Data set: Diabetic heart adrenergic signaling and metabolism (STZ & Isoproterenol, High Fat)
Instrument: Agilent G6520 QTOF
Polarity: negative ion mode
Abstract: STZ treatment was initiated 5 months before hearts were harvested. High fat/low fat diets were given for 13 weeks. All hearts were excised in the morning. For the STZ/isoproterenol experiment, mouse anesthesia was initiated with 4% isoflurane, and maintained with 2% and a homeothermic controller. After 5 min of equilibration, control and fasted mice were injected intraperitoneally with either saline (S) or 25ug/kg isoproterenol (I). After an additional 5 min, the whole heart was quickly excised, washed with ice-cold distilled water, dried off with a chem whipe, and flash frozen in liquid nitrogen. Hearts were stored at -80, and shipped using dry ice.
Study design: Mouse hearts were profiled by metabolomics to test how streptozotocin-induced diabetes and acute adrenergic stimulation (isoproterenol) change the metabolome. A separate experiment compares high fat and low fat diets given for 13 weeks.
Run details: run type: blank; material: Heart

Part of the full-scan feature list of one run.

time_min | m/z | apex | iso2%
10.57 | 328.743 | 1.4e4 | -
10.57 | 506.608 | 8.8e3 | -
10.61 | 794.515 | 1.1e4 | -
10.62 | 326.746 | 1.7e4 | -
10.67 | 208.835 | 7.9e3 | -
10.76 | 270.963 | 9.6e3 | 10
10.87 | 146.974 | 7.3e4 | 36
10.87 | 258.984 | 8.3e3 | -
10.87 | 293.020 | 7.0e3 | -
10.89 | 187.032 | 1.0e6 | 2
10.89 | 186.036 | 2.6e5 | -
10.89 | 201.028 | 2.2e5 | 2
10.89 | 115.014 | 8.6e4 | -
10.89 | 1009.994 | 3.3e4 | 5
10.89 | 313.038 | 1.9e4 | -
10.89 | 258.835 | 7.8e3 | -
10.89 | 226.912 | 7.6e3 | -
10.89 | 256.838 | 7.2e3 | -
10.89 | 370.995 | 7.0e3 | -
10.90 | 223.008 | 2.9e4 | -
10.90 | 220.999 | 2.3e4 | -
10.90 | 114.017 | 2.1e4 | -
10.90 | 89.019 | 1.7e4 | -
10.90 | 280.965 | 1.6e4 | -
10.90 | 335.019 | 1.5e4 | -
10.90 | 168.955 | 1.0e4 | -
10.92 | 171.018 | 3.1e4 | -
10.92 | 217.041 | 1.7e4 | -
10.92 | 244.990 | 1.4e4 | -
10.92 | 240.037 | 1.4e4 | -
10.92 | 108.984 | 1.2e4 | -
10.92 | 208.947 | 1.0e4 | -
10.92 | 111.000 | 9.9e3 | -
10.92 | 185.984 | 8.7e3 | -
10.92 | 364.946 | 8.7e3 | -
10.92 | 418.999 | 6.7e3 | -
10.94 | 192.999 | 2.0e4 | -
10.94 | 216.959 | 1.2e4 | -
10.94 | 274.916 | 9.3e3 | -
10.94 | 87.003 | 9.0e3 | -
